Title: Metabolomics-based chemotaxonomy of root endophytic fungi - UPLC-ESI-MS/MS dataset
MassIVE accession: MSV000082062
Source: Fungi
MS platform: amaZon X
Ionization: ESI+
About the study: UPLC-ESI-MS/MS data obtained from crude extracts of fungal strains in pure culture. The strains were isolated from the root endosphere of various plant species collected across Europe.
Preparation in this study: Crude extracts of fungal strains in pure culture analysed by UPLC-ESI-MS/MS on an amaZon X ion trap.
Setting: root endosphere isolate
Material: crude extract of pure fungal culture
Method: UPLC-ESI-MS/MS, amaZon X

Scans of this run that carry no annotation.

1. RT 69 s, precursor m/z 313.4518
{"mz": [159.1386, 171.0714, 187.1413, 197.0959, 211.2123, 225.0992, 227.1613, 228.1478, 229.1294, 231.1100, 251.1714, 253.1653, 257.0917, 267.1843, 268.1674, 277.1782, 295.1628, 296.2699], "i": [0.102, 0.145, 0.120, 0.101, 0.095, 0.152, 0.407, 0.478, 0.114, 0.124, 0.096, 0.125, 0.298, 1.000, 0.335, 0.191, 0.395, 0.121]}

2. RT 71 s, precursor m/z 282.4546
{"mz": [109.1223, 111.0594, 135.0380, 139.1489, 149.1711, 150.1352, 155.0485, 163.1430, 177.0320, 184.1231, 191.1942, 209.2255, 245.1886, 247.1952, 248.2152, 263.1111, 264.0377, 265.2108], "i": [0.076, 0.074, 0.175, 0.057, 0.375, 0.086, 0.079, 0.093, 0.163, 0.063, 0.078, 0.062, 0.115, 1.000, 0.193, 0.130, 0.056, 0.798]}

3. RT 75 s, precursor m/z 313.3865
{"mz": [135.1236, 145.0554, 159.0831, 171.0799, 187.1428, 211.1105, 225.0777, 227.2038, 228.1776, 229.1465, 239.1838, 253.0770, 257.1653, 267.1631, 268.0980, 277.1964, 295.1776, 296.1426], "i": [0.129, 0.168, 0.131, 0.145, 0.158, 0.168, 0.277, 0.564, 0.259, 0.132, 0.224, 0.250, 0.307, 1.000, 0.316, 0.146, 0.790, 0.160]}

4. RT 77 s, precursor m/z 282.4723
{"mz": [111.0395, 121.1107, 123.1439, 135.0952, 137.1245, 139.0629, 149.0673, 151.1101, 163.0948, 165.1484, 177.1635, 191.0823, 245.1391, 247.2019, 248.2157, 263.1538, 265.1913, 266.2437], "i": [0.069, 0.099, 0.058, 0.091, 0.059, 0.047, 0.095, 0.098, 0.193, 0.118, 0.079, 0.113, 0.067, 1.000, 0.160, 0.121, 0.943, 0.084]}

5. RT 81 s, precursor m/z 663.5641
{"mz": [334.9178, 335.1754, 405.9986, 439.9913, 448.9282, 476.9285, 495.2386, 496.2073, 497.2354, 551.2485, 551.6997, 552.2877, 580.3077, 607.3137, 607.6902, 608.2233, 608.3929, 628.1552], "i": [0.067, 0.047, 0.059, 0.074, 0.045, 0.047, 0.294, 0.084, 0.046, 0.731, 0.081, 0.252, 0.046, 1.000, 0.057, 0.161, 0.052, 0.066]}

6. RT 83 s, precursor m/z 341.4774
{"mz": [111.0477, 123.0303, 254.0187, 257.9909, 282.3222, 285.2043, 291.2405, 292.0454, 293.9634, 296.2416, 298.9964, 313.1782, 321.6800, 322.2207, 323.9366, 324.1453, 324.9885, 329.1156], "i": [0.364, 0.220, 0.203, 0.283, 0.444, 1.000, 0.217, 0.418, 0.334, 0.292, 0.318, 0.311, 0.336, 0.670, 0.280, 0.328, 0.385, 0.214]}

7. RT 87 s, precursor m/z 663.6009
{"mz": [334.1196, 336.0723, 414.2094, 449.2798, 495.2770, 496.2543, 497.2686, 504.7428, 551.2786, 551.4948, 552.2762, 553.1262, 597.7717, 607.3251, 607.6901, 608.2488, 614.3344, 626.0366], "i": [0.105, 0.079, 0.071, 0.053, 0.324, 0.152, 0.106, 0.055, 0.702, 0.057, 0.356, 0.055, 0.061, 1.000, 0.084, 0.173, 0.062, 0.095]}

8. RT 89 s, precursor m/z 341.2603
{"mz": [123.1151, 135.0532, 137.0904, 212.9937, 214.9591, 231.8971, 265.1373, 268.0531, 281.0216, 282.1591, 285.2744, 286.2426, 308.1782, 312.1389, 322.1895, 323.1283, 324.3032, 324.6787], "i": [0.484, 0.321, 0.572, 0.988, 0.346, 0.305, 0.369, 0.316, 0.375, 1.000, 0.777, 0.549, 0.402, 0.921, 0.483, 0.445, 0.340, 0.592]}

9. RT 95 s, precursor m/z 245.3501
{"mz": [117.9849, 120.0620, 121.1502, 130.9905, 145.0223, 150.0531, 156.0837, 161.1404, 165.0222, 181.1134, 183.1461, 186.1792, 201.1154, 203.1472, 209.0531, 211.9622, 217.0766, 227.1466], "i": [0.405, 0.576, 0.407, 0.757, 0.231, 0.405, 0.277, 0.282, 0.865, 0.683, 0.234, 0.566, 0.501, 0.380, 0.306, 0.282, 1.000, 0.445]}

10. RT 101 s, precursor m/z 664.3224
{"mz": [333.1467, 334.9655, 495.1418, 496.1398, 513.8656, 549.3309, 551.2881, 552.2927, 553.2418, 607.2932, 608.2681, 608.4587, 609.0837, 628.1146, 645.1704, 645.6398, 646.9425, 649.4683], "i": [0.057, 0.062, 0.079, 0.064, 0.069, 0.062, 0.732, 0.169, 0.061, 1.000, 0.336, 0.067, 0.067, 0.069, 0.102, 0.061, 0.108, 0.062]}

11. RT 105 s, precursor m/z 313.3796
{"mz": [109.1190, 123.0365, 173.0877, 205.0844, 211.1595, 213.2282, 217.0030, 221.1109, 227.1858, 228.0881, 231.0143, 253.1091, 257.1194, 267.1647, 268.1028, 295.2037, 296.3144, 297.1719], "i": [0.263, 0.335, 0.209, 0.208, 0.298, 0.312, 0.233, 0.268, 0.487, 0.284, 0.290, 0.673, 0.380, 1.000, 0.269, 0.687, 0.486, 0.211]}

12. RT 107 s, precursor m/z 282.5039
{"mz": [121.1409, 123.1058, 128.1637, 133.0621, 135.1188, 136.0833, 149.1643, 153.1136, 155.0409, 163.0914, 177.1454, 191.1142, 205.1130, 247.1865, 248.1425, 263.1286, 265.2193, 266.2709], "i": [0.117, 0.068, 0.056, 0.158, 0.134, 0.059, 0.137, 0.085, 0.056, 0.161, 0.249, 0.127, 0.068, 1.000, 0.143, 0.136, 0.820, 0.132]}

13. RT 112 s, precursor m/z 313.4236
{"mz": [109.1166, 187.0320, 197.0921, 211.0832, 213.1229, 219.1705, 227.1813, 228.2680, 229.1019, 253.1301, 253.9646, 257.1218, 267.1514, 268.1548, 277.1096, 295.0599, 296.2742, 297.0697], "i": [0.265, 0.382, 0.205, 0.292, 0.225, 0.179, 0.404, 0.211, 0.177, 0.290, 0.190, 0.256, 1.000, 0.471, 0.197, 0.792, 0.361, 0.560]}

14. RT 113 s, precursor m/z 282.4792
{"mz": [111.0427, 121.1302, 133.0298, 135.1085, 137.0921, 139.1470, 149.1156, 151.0638, 153.1429, 163.1042, 165.1338, 177.1160, 184.1414, 191.1662, 198.1021, 247.1977, 248.1842, 265.1862], "i": [0.107, 0.217, 0.115, 0.326, 0.152, 0.100, 0.171, 0.088, 0.088, 0.180, 0.115, 0.198, 0.102, 0.223, 0.150, 0.916, 0.155, 1.000]}

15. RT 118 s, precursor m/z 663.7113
{"mz": [385.1766, 495.1301, 496.1985, 522.8967, 534.1470, 550.9323, 551.2565, 552.2664, 553.4044, 556.1389, 607.3268, 608.3003, 609.3648, 616.3370, 643.9556, 645.1979, 646.0514, 646.9443], "i": [0.087, 0.189, 0.176, 0.056, 0.057, 0.104, 0.899, 0.365, 0.115, 0.063, 1.000, 0.255, 0.082, 0.079, 0.067, 0.096, 0.108, 0.081]}

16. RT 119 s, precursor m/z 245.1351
{"mz": [105.0204, 120.0196, 120.9983, 135.1451, 145.0219, 161.0216, 173.0844, 186.9578, 193.0707, 195.0840, 198.9605, 199.2072, 208.9891, 215.1468, 216.9283, 217.1178, 224.9905, 225.9912], "i": [0.057, 1.000, 0.379, 0.076, 0.209, 0.185, 0.256, 0.076, 0.582, 0.087, 0.166, 0.092, 0.047, 0.163, 0.068, 0.219, 0.410, 0.071]}

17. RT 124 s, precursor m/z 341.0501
{"mz": [123.1033, 126.0839, 135.1408, 137.0529, 170.0996, 183.9280, 249.2289, 270.9919, 281.3032, 285.1919, 294.9940, 296.0685, 312.1135, 320.8677, 321.1840, 322.2507, 324.9248, 327.9283], "i": [0.310, 0.305, 0.407, 0.274, 0.749, 0.271, 0.409, 0.452, 0.378, 0.396, 0.307, 0.321, 0.362, 0.772, 0.381, 1.000, 0.284, 0.294]}

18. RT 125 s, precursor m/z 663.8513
{"mz": [334.0759, 335.0966, 336.1802, 384.0188, 407.0222, 484.1160, 485.2093, 495.2047, 496.2861, 497.2503, 551.2906, 552.2842, 553.1653, 607.3235, 608.2548, 617.9838, 644.4992, 647.1801], "i": [0.140, 0.076, 0.081, 0.072, 0.069, 0.068, 0.069, 0.321, 0.147, 0.137, 0.604, 0.341, 0.075, 1.000, 0.208, 0.102, 0.085, 0.116]}

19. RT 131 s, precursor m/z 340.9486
{"mz": [123.0243, 125.1148, 133.1156, 140.0531, 151.0843, 240.9654, 246.9255, 248.0903, 265.0660, 281.1156, 282.1754, 283.2722, 290.9279, 304.1177, 305.2722, 321.1993, 323.0375, 327.7410], "i": [0.250, 0.329, 0.231, 0.270, 0.503, 0.453, 0.569, 0.248, 0.249, 0.255, 0.676, 0.305, 0.347, 0.263, 0.419, 1.000, 0.270, 0.285]}

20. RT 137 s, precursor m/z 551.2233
{"mz": [239.9284, 294.0839, 336.1156, 337.0248, 386.3036, 464.1659, 471.0852, 485.8352, 495.4197, 498.0533, 504.1949, 504.5603, 506.6785, 515.1440, 526.1162, 531.8191, 533.1487, 548.7408], "i": [0.392, 0.408, 0.385, 1.000, 0.344, 0.635, 0.369, 0.467, 0.363, 0.562, 0.889, 0.379, 0.378, 0.843, 0.633, 0.339, 0.709, 0.469]}

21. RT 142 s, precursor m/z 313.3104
{"mz": [119.1156, 165.1149, 173.0371, 197.0767, 199.1286, 199.8657, 211.1087, 213.1752, 225.0712, 227.0303, 227.2142, 228.1611, 239.0012, 253.0825, 257.0829, 267.1809, 295.2119, 296.2710], "i": [0.115, 0.142, 0.150, 0.166, 0.128, 0.136, 0.278, 0.231, 0.144, 0.272, 0.223, 0.330, 0.123, 0.228, 0.354, 1.000, 0.564, 0.328]}

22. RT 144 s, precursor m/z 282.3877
{"mz": [109.0511, 121.1045, 128.0788, 135.1196, 149.1137, 151.1803, 153.1256, 163.1703, 164.1141, 177.0757, 205.1744, 224.0542, 245.1210, 247.2303, 248.2116, 263.2218, 265.1777, 266.1987], "i": [0.098, 0.092, 0.085, 0.188, 0.223, 0.067, 0.136, 0.108, 0.090, 0.081, 0.057, 0.058, 0.084, 1.000, 0.145, 0.232, 0.772, 0.125]}

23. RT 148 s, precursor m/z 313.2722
{"mz": [159.1393, 176.9904, 199.0880, 213.1201, 227.0417, 228.0215, 231.2267, 239.0558, 243.1147, 251.0389, 253.1094, 256.3038, 257.0733, 267.1861, 277.1712, 295.0726, 296.2445, 298.0221], "i": [0.184, 0.215, 0.184, 0.301, 0.403, 0.201, 0.141, 0.178, 0.251, 0.169, 0.299, 0.137, 0.376, 1.000, 0.142, 0.449, 0.158, 0.143]}

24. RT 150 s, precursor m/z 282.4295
{"mz": [109.1230, 110.9975, 111.1296, 121.0914, 135.1156, 149.0727, 151.1483, 163.1118, 164.1738, 167.0550, 170.0868, 177.0768, 223.1876, 247.2457, 248.1551, 263.0869, 265.2028, 266.2259], "i": [0.123, 0.097, 0.047, 0.070, 0.072, 0.175, 0.102, 0.109, 0.076, 0.047, 0.164, 0.055, 0.051, 0.750, 0.097, 0.103, 1.000, 0.077]}

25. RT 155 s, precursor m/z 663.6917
{"mz": [306.0844, 336.1406, 382.1014, 385.0520, 439.4282, 445.7793, 449.1009, 495.3380, 496.1745, 551.2421, 552.2087, 607.2709, 607.4487, 608.2805, 626.8677, 628.1926, 648.6324, 654.1782], "i": [0.075, 0.100, 0.074, 0.108, 0.083, 0.106, 0.083, 0.345, 0.219, 0.844, 0.251, 1.000, 0.168, 0.380, 0.079, 0.096, 0.082, 0.100]}

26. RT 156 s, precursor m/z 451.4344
{"mz": [133.0069, 160.0533, 170.0350, 177.0530, 213.9016, 301.0653, 311.0537, 313.2071, 338.0877, 353.1160, 390.9925, 406.9226, 414.0907, 422.1331, 432.0288, 433.7778, 434.8998, 436.3969], "i": [0.389, 0.343, 0.457, 0.523, 0.364, 0.339, 0.587, 0.354, 0.381, 0.406, 0.361, 0.437, 0.489, 1.000, 0.647, 0.457, 0.414, 0.324]}

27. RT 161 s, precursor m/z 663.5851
{"mz": [334.0706, 382.1175, 389.0233, 495.2065, 495.4295, 496.2585, 550.2096, 551.2407, 551.7059, 552.2902, 569.8978, 573.5845, 592.8410, 607.3856, 608.2697, 629.0826, 644.0450, 660.0928], "i": [0.157, 0.094, 0.112, 0.290, 0.106, 0.175, 0.097, 0.830, 0.101, 0.407, 0.108, 0.096, 0.150, 1.000, 0.350, 0.145, 0.205, 0.087]}

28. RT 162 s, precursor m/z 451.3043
{"mz": [133.1441, 177.0422, 245.2717, 257.0175, 283.8653, 300.9949, 338.0219, 344.9051, 348.1156, 362.9628, 364.1150, 386.9596, 389.1770, 392.8976, 405.9783, 407.1457, 431.8854, 432.8970], "i": [0.558, 0.490, 0.545, 0.483, 0.298, 1.000, 0.436, 0.453, 0.428, 0.395, 0.423, 0.344, 0.454, 0.331, 0.719, 0.621, 0.355, 0.419]}

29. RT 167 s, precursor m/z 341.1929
{"mz": [134.9327, 162.9907, 164.1102, 177.8967, 190.9290, 226.2524, 235.9298, 255.0004, 282.1456, 283.8970, 304.3057, 312.2033, 321.8970, 322.1120, 323.0840, 324.1152, 331.3034, 333.0843], "i": [0.486, 0.442, 0.415, 0.442, 0.420, 1.000, 0.438, 0.805, 0.664, 0.387, 0.695, 0.637, 0.945, 0.741, 0.685, 0.467, 0.375, 0.733]}

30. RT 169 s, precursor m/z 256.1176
{"mz": [114.0219, 122.9903, 135.0597, 136.0532, 137.0719, 138.9007, 143.9910, 149.0527, 183.1469, 211.9897, 213.0316, 219.1642, 220.1472, 236.0260, 237.3002, 238.0757, 239.0280, 242.9905], "i": [0.103, 0.079, 0.105, 0.071, 0.077, 0.118, 0.070, 0.062, 0.106, 0.091, 0.910, 0.552, 0.156, 0.281, 0.737, 0.333, 1.000, 0.108]}

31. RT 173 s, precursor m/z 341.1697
{"mz": [109.1380, 111.0843, 177.9904, 206.2401, 219.1091, 223.1154, 243.2068, 248.0846, 249.0171, 265.1726, 285.2037, 299.0293, 309.0930, 317.3753, 320.0527, 322.1634, 322.9146, 323.1912], "i": [0.412, 0.306, 0.375, 0.277, 0.267, 0.474, 0.465, 0.317, 0.718, 0.716, 0.399, 0.599, 0.690, 0.381, 0.443, 1.000, 0.300, 0.484]}

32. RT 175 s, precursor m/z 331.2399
{"mz": [169.0023, 189.0843, 227.0920, 228.1228, 243.2406, 249.1782, 267.1340, 268.1714, 277.2410, 295.1006, 297.0707, 307.1784, 311.2755, 311.9815, 312.7797, 313.2335, 313.8659, 314.2169], "i": [0.049, 0.025, 0.036, 0.027, 0.040, 0.025, 0.097, 0.058, 0.025, 0.104, 0.033, 0.024, 0.046, 0.028, 0.031, 1.000, 0.025, 0.285]}

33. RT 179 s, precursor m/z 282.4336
{"mz": [112.1359, 121.0046, 135.1250, 137.0849, 149.0663, 153.1396, 163.1171, 165.1284, 184.1928, 191.1753, 204.0552, 247.1929, 248.1054, 262.9919, 263.2249, 264.1175, 265.1974, 266.2006], "i": [0.046, 0.073, 0.177, 0.057, 0.111, 0.089, 0.203, 0.044, 0.051, 0.094, 0.058, 0.837, 0.113, 0.063, 0.153, 0.063, 1.000, 0.078]}

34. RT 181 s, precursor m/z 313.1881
{"mz": [109.0956, 123.0794, 147.0916, 149.1374, 221.0794, 227.1338, 228.2255, 238.9890, 240.0529, 243.1072, 253.1255, 257.2193, 267.1468, 268.1797, 277.1117, 295.1152, 296.2988, 297.1232], "i": [0.201, 0.262, 0.146, 0.310, 0.224, 0.850, 0.258, 0.134, 0.137, 0.327, 0.149, 0.184, 1.000, 0.202, 0.149, 0.700, 0.285, 0.156]}

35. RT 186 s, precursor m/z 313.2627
{"mz": [122.9976, 135.1383, 185.1038, 203.0074, 225.1758, 227.1150, 228.0871, 230.9433, 245.1318, 251.1923, 253.1523, 257.1998, 267.2000, 268.1005, 276.0991, 283.1379, 295.1100, 296.2159], "i": [0.117, 0.118, 0.220, 0.125, 0.132, 0.489, 0.170, 0.143, 0.131, 0.302, 0.247, 0.169, 1.000, 0.403, 0.158, 0.235, 0.360, 0.135]}

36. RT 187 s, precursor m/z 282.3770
{"mz": [114.0739, 121.1601, 123.1139, 135.1625, 142.0817, 149.1023, 151.1187, 163.1033, 165.1123, 177.1104, 184.2152, 191.0435, 220.0650, 247.2075, 248.1667, 263.1482, 264.2126, 265.1720], "i": [0.083, 0.090, 0.082, 0.135, 0.087, 0.207, 0.070, 0.189, 0.079, 0.152, 0.086, 0.177, 0.076, 1.000, 0.168, 0.280, 0.075, 0.926]}

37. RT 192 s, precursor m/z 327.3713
{"mz": [109.1441, 133.0611, 177.0447, 195.0920, 220.2096, 221.0488, 233.1471, 239.0710, 251.9907, 283.1427, 309.1133, 311.0704], "i": [0.021, 1.000, 0.412, 0.037, 0.067, 0.178, 0.040, 0.118, 0.046, 0.162, 0.061, 0.031]}

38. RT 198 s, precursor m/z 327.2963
{"mz": [111.1105, 127.0234, 131.1466, 133.0353, 176.9986, 221.0826, 248.9595, 249.1849, 271.1157, 273.9908, 283.1426, 283.9767, 300.0845, 307.2718, 308.1047, 310.0140, 310.1864, 311.2423], "i": [0.162, 0.118, 0.166, 1.000, 0.646, 0.152, 0.238, 0.203, 0.150, 0.156, 0.319, 0.224, 0.118, 0.174, 0.357, 0.121, 0.128, 0.103]}

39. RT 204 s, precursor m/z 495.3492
{"mz": [166.9592, 169.0558, 176.9170, 212.9867, 256.9470, 275.0158, 293.0218, 301.0447, 311.1638, 319.0875, 345.0872, 410.8973, 412.2095, 425.7993, 451.1732, 452.0761, 475.9448, 478.1130], "i": [0.235, 0.331, 0.262, 0.485, 0.854, 0.355, 0.317, 1.000, 0.379, 0.241, 0.774, 0.207, 0.212, 0.254, 0.364, 0.252, 0.601, 0.204]}

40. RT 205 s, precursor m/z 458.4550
{"mz": [246.1155, 264.1033, 289.9603, 309.1313, 323.8664, 325.0532, 338.0657, 353.8661, 366.1467, 394.9908, 396.2684, 399.2216, 418.0216, 430.1106, 431.2495, 440.0608, 441.1096, 442.1339], "i": [0.269, 0.553, 0.320, 0.289, 0.378, 0.299, 0.700, 0.288, 0.306, 0.333, 0.720, 0.396, 0.316, 0.634, 0.327, 1.000, 0.483, 0.361]}

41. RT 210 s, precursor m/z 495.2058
{"mz": [212.9657, 283.1468, 301.0370, 301.3387, 334.2406, 336.7717, 344.9570, 352.1799, 393.3657, 435.0967, 448.4548, 449.0179, 470.9280, 471.9212, 476.1997, 476.8816, 478.1199, 479.1264], "i": [0.549, 0.482, 0.577, 0.537, 0.552, 0.504, 0.433, 0.471, 0.565, 0.449, 0.506, 0.923, 0.480, 0.729, 0.521, 0.792, 1.000, 0.623]}

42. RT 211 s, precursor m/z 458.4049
{"mz": [158.1467, 260.0559, 336.2119, 338.0144, 339.0957, 341.3387, 363.1780, 377.7094, 396.1580, 412.0987, 417.0908, 418.2098, 422.0986, 430.8665, 431.4335, 440.2083, 441.1784, 442.1765], "i": [0.175, 0.155, 0.186, 0.432, 0.165, 0.188, 0.239, 0.221, 0.180, 0.232, 0.232, 0.204, 0.269, 0.178, 0.210, 1.000, 0.295, 0.728]}

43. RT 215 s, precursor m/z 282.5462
{"mz": [111.0957, 125.0682, 128.0112, 135.0712, 139.0202, 149.0902, 163.2135, 177.0978, 199.1350, 237.9304, 239.0331, 247.1627, 248.0524, 248.2605, 263.1244, 264.1569, 265.2015, 266.2065], "i": [0.074, 0.106, 0.084, 0.207, 0.079, 0.321, 0.196, 0.184, 0.074, 0.066, 0.084, 0.826, 0.084, 0.077, 0.157, 0.098, 1.000, 0.141]}

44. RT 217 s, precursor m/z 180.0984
{"mz": [117.0839, 152.1688, 153.0531, 159.8966, 163.0839], "i": [0.099, 1.000, 0.311, 0.186, 0.053]}

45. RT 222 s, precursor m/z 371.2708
{"mz": [133.0701, 177.0648, 178.0821, 219.0253, 221.0750, 239.0804, 251.8969, 283.1408, 284.2313, 327.1428, 328.0363, 337.0897, 346.8896, 347.3657, 352.6772, 353.0924, 354.1226, 354.9362], "i": [1.000, 0.574, 0.068, 0.062, 0.131, 0.096, 0.055, 0.191, 0.056, 0.216, 0.062, 0.078, 0.055, 0.057, 0.051, 0.146, 0.106, 0.067]}

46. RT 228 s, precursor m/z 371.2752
{"mz": [133.1386, 177.0202, 221.0413, 233.2405, 241.1287, 241.8731, 269.1434, 283.0428, 292.1481, 326.0627, 327.1145, 328.1451, 350.7732, 351.2996, 352.0951, 353.1445, 354.0893, 355.0967], "i": [1.000, 0.559, 0.591, 0.487, 0.452, 0.535, 0.415, 1.000, 0.727, 0.547, 0.907, 0.803, 0.424, 0.860, 0.678, 0.853, 0.571, 0.384]}

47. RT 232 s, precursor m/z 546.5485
{"mz": [176.0886, 220.1033, 221.1114, 247.1058, 264.1443, 265.1454, 308.1194, 309.1737, 335.1020, 352.1758, 353.2032, 396.1810, 397.2078, 412.3346, 440.1922, 484.3151, 528.2002, 529.0013], "i": [0.170, 0.427, 0.113, 0.061, 0.760, 0.091, 0.906, 0.344, 0.109, 1.000, 0.167, 0.803, 0.134, 0.063, 0.203, 0.089, 0.089, 0.075]}

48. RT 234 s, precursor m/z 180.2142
{"mz": [152.0909, 153.0221, 159.9465, 160.8642], "i": [1.000, 0.298, 0.966, 0.072]}

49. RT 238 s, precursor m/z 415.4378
{"mz": [131.0029, 132.9899, 177.0453, 221.0963, 239.0762, 264.7101, 265.0394, 283.1905, 298.1475, 309.1454, 311.0533, 327.2202, 353.0711, 371.1795, 373.0796, 391.7718, 397.1271, 398.8665], "i": [0.055, 1.000, 0.830, 0.174, 0.108, 0.068, 0.052, 0.109, 0.061, 0.051, 0.066, 0.304, 0.129, 0.310, 0.110, 0.070, 0.183, 0.066]}

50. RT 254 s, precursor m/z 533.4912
{"mz": [177.0616, 189.1182, 214.9900, 221.0576, 239.0732, 251.1803, 283.1390, 295.0888, 339.1180, 371.1570, 445.2102, 469.0809, 489.2370, 497.2417, 498.2149, 513.7101, 514.0928, 515.2250], "i": [0.911, 0.375, 0.421, 0.893, 0.398, 0.290, 0.580, 0.560, 1.000, 0.262, 0.362, 0.247, 0.641, 0.249, 0.251, 0.262, 0.261, 0.433]}

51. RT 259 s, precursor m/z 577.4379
{"mz": [171.1051, 177.0277, 188.9662, 194.8414, 215.1081, 221.0668, 239.1271, 251.0422, 283.1272, 295.0885, 327.1937, 339.2054, 383.2079, 427.2579, 445.1912, 471.2097, 489.2148, 533.1976], "i": [0.150, 0.510, 0.259, 0.144, 0.408, 0.176, 0.328, 0.158, 0.441, 0.208, 0.226, 0.289, 0.342, 0.216, 0.264, 0.304, 0.508, 1.000]}

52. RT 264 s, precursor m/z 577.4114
{"mz": [177.0506, 195.0403, 215.0776, 223.1738, 283.0975, 295.0813, 370.9142, 383.0994, 471.1849, 488.2719, 489.1174, 517.2034, 531.9970, 533.2081, 558.1508, 559.3158, 560.2625, 561.1345], "i": [1.000, 0.407, 0.607, 0.451, 0.681, 0.599, 0.435, 0.805, 0.348, 0.337, 0.767, 0.419, 0.350, 0.778, 0.553, 0.913, 0.413, 0.539]}

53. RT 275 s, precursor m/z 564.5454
{"mz": [177.1243, 209.0549, 263.0823, 297.0410, 322.1620, 334.2306, 356.1721, 435.3151, 453.3530, 467.4284, 477.0049, 520.0546, 526.9620, 529.1060, 545.0508, 545.9459, 547.2321, 548.3334], "i": [0.060, 0.058, 0.030, 0.028, 0.109, 0.029, 0.032, 0.337, 0.046, 0.033, 0.054, 0.036, 0.027, 0.032, 0.033, 0.038, 1.000, 0.721]}

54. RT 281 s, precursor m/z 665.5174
{"mz": [309.0049, 512.2405, 551.3638, 552.1487, 576.7243, 577.1893, 592.0644, 599.9282, 603.1399, 607.1500, 608.3625, 621.2325, 623.3647, 630.2041, 646.1909, 646.7542, 647.1876, 648.1025], "i": [0.220, 0.146, 0.174, 0.208, 0.205, 0.180, 0.156, 0.160, 0.237, 0.192, 1.000, 0.433, 0.162, 0.185, 0.322, 0.199, 0.271, 0.159]}

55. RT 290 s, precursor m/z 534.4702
{"mz": [221.0933, 253.1249, 264.9808, 279.0097, 291.0220, 293.1004, 294.0794, 297.1584, 385.1388, 444.2405, 445.0662, 473.1359, 491.1058, 498.9668, 511.3978, 515.0807, 517.1821, 518.1857], "i": [0.036, 0.037, 0.083, 0.040, 0.035, 1.000, 0.060, 0.033, 0.039, 0.033, 0.035, 0.078, 0.034, 0.037, 0.057, 0.068, 0.878, 0.277]}

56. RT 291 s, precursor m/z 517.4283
{"mz": [177.1158, 248.0490, 328.9747, 357.0325, 415.1131, 429.2345, 447.2682, 458.9645, 470.0242, 473.0916, 480.2776, 481.2342, 488.1656, 498.0187, 499.0476, 500.0277, 500.2109, 501.1682], "i": [0.383, 0.496, 0.397, 0.344, 0.354, 0.502, 0.780, 0.438, 0.367, 0.513, 0.368, 0.333, 0.461, 0.517, 0.586, 0.719, 0.363, 1.000]}

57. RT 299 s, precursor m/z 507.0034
{"mz": [290.9594, 296.2088, 316.0067, 419.0430, 427.2294, 445.2684, 460.8745, 469.0871, 472.0272, 473.0333, 474.0891, 476.9908, 488.1604, 489.2123, 490.1460, 491.1893, 497.0962, 498.0080], "i": [0.059, 0.107, 0.065, 0.064, 0.054, 0.053, 0.056, 0.060, 0.125, 0.082, 0.061, 0.076, 0.218, 1.000, 0.566, 0.223, 0.098, 0.069]}

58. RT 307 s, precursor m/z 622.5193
{"mz": [287.1283, 356.0704, 366.9624, 410.1494, 490.1452, 501.0392, 523.1160, 572.8701, 576.2649, 577.0680, 578.2229, 579.2117, 585.1562, 603.1492, 604.1569, 604.6685, 605.2222, 606.0797], "i": [0.091, 0.082, 0.094, 0.117, 0.142, 0.081, 0.116, 0.084, 0.115, 0.156, 0.108, 0.119, 0.177, 0.198, 0.166, 0.096, 1.000, 0.270]}

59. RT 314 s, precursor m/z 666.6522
{"mz": [305.1418, 515.1325, 552.2526, 558.1173, 570.0885, 580.1780, 603.2621, 604.0824, 605.1013, 619.3137, 621.2608, 631.0176, 646.8669, 648.2361, 649.0259, 649.2550, 649.7333, 650.0743], "i": [0.313, 0.350, 0.301, 0.274, 0.262, 0.283, 0.367, 0.250, 0.351, 0.494, 0.273, 0.297, 0.328, 0.790, 0.522, 1.000, 0.249, 0.296]}

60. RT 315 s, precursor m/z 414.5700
{"mz": [126.1045, 131.0627, 145.0868, 155.1102, 157.0517, 171.0937, 211.0308, 343.2571, 344.2187, 387.0908, 394.0605, 395.1058, 396.2484, 397.2439, 398.2733, 399.2442, 400.2574, 412.3063], "i": [0.083, 0.095, 0.171, 0.077, 0.133, 0.075, 0.097, 0.599, 0.116, 0.085, 0.110, 0.140, 1.000, 0.313, 0.421, 0.357, 0.113, 0.483]}

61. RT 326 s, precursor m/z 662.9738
{"mz": [341.0381, 341.9979, 343.0061, 344.0115, 345.0825, 607.2521], "i": [1.000, 0.309, 0.967, 0.132, 0.029, 0.020]}

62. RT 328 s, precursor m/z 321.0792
{"mz": [261.0195, 262.0167, 262.9761, 272.0134, 273.0292, 277.0452, 291.0372, 301.0240, 302.0353, 303.0263, 303.9779, 304.9869], "i": [0.138, 0.023, 0.054, 0.084, 0.068, 0.040, 0.030, 1.000, 0.229, 0.046, 0.136, 0.020]}

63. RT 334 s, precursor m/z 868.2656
{"mz": [396.3298, 412.3286, 414.3209, 415.3355, 576.3348, 720.4429, 721.4503, 722.3998, 723.4043, 724.3967, 848.3626, 850.4811, 866.4648], "i": [0.024, 0.036, 0.230, 0.058, 0.053, 0.088, 0.057, 1.000, 0.435, 0.095, 0.022, 0.035, 0.165]}

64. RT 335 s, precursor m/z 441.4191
{"mz": [227.1056, 285.0922, 286.0919, 287.0483, 301.8343, 365.3069, 365.9936, 382.0060, 396.1621, 404.0220, 404.2162, 406.1783, 414.2674, 422.1310, 423.1944, 424.0962, 425.3269, 432.6806], "i": [0.238, 0.595, 0.250, 0.387, 0.284, 0.195, 0.201, 0.212, 0.232, 0.203, 0.242, 0.219, 0.363, 0.735, 1.000, 0.683, 0.352, 0.244]}

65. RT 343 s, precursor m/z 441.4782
{"mz": [205.0640, 285.0601, 287.0591, 287.9739, 297.0660, 299.0636, 381.1053, 389.2314, 397.4370, 405.1211, 406.2505, 407.1950, 414.2835, 422.1342, 423.1561, 423.8498, 424.2359, 425.2554], "i": [0.090, 0.285, 1.000, 0.106, 0.086, 0.068, 0.126, 0.085, 0.084, 0.209, 0.076, 0.072, 0.132, 0.373, 0.491, 0.074, 0.262, 0.133]}

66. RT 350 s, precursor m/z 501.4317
{"mz": [285.1439, 300.0313, 415.1028, 440.1944, 441.1704, 442.2312, 443.1244, 457.1340, 458.1416, 459.1879, 465.1348, 471.1419, 475.1723, 481.3807, 482.1473, 483.0864, 484.1586, 485.2516], "i": [0.062, 0.036, 0.039, 0.053, 1.000, 0.245, 0.049, 0.035, 0.039, 0.040, 0.040, 0.045, 0.047, 0.045, 0.116, 0.092, 0.079, 0.061]}

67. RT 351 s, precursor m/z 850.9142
{"mz": [364.2960, 365.2661, 378.2685, 379.3274, 380.2863, 381.2915, 396.3281, 397.3303, 398.2879, 514.1300, 560.4338, 688.3632, 704.4044, 705.4002, 706.4014, 834.4013, 835.3957, 848.4631], "i": [0.285, 0.061, 0.069, 0.163, 0.128, 0.033, 0.256, 0.079, 0.067, 0.023, 0.024, 0.028, 1.000, 0.388, 0.505, 0.073, 0.028, 0.028]}

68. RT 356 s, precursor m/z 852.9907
{"mz": [380.3608, 398.3447, 399.3654, 560.3190, 706.4311, 707.3892, 708.4171], "i": [0.026, 0.245, 0.068, 0.042, 1.000, 0.450, 0.098]}

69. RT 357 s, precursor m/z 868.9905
{"mz": [381.2302, 398.2943, 399.3284, 526.3688, 560.3101, 561.2338, 706.3984, 707.4203, 708.4088, 722.4209, 723.4283, 724.3369, 765.2725, 867.0228], "i": [0.031, 0.735, 0.282, 0.021, 0.100, 0.034, 0.962, 0.441, 0.102, 1.000, 0.528, 0.103, 0.021, 0.022]}

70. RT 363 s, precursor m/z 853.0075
{"mz": [380.2935, 398.3252, 399.2870, 560.4001, 561.4249, 706.4293, 707.4169, 708.4526], "i": [0.042, 0.261, 0.075, 0.034, 0.021, 1.000, 0.559, 0.126]}

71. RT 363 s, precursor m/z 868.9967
{"mz": [380.3536, 398.3421, 399.3291, 560.4030, 561.3382, 706.4477, 707.3707, 708.3383, 722.4237, 723.3845, 724.3663], "i": [0.065, 0.217, 0.060, 0.054, 0.030, 0.795, 0.381, 0.068, 1.000, 0.461, 0.117]}

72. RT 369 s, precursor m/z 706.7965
{"mz": [380.3075, 398.3028, 399.3384, 560.3246, 561.3087, 562.1952], "i": [0.059, 0.389, 0.090, 1.000, 0.333, 0.054]}

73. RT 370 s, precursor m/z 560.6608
{"mz": [197.0992, 366.0710, 375.1658, 380.3446, 398.3320, 399.2982, 400.3599, 469.1160, 487.3100, 509.1782, 531.0098, 532.0975, 532.9501, 541.0288, 542.0758, 542.3297, 543.0490, 545.2185], "i": [0.038, 0.051, 0.026, 0.151, 1.000, 0.248, 0.049, 0.028, 0.038, 0.036, 0.039, 0.035, 0.026, 0.070, 0.042, 0.053, 0.032, 0.025]}

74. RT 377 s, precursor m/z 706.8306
{"mz": [380.3193, 398.3328, 399.3054, 400.2860, 560.3500, 561.3434, 562.3082, 647.3289, 688.2985, 704.3923], "i": [0.051, 0.458, 0.136, 0.028, 1.000, 0.387, 0.071, 0.167, 0.022, 0.025]}
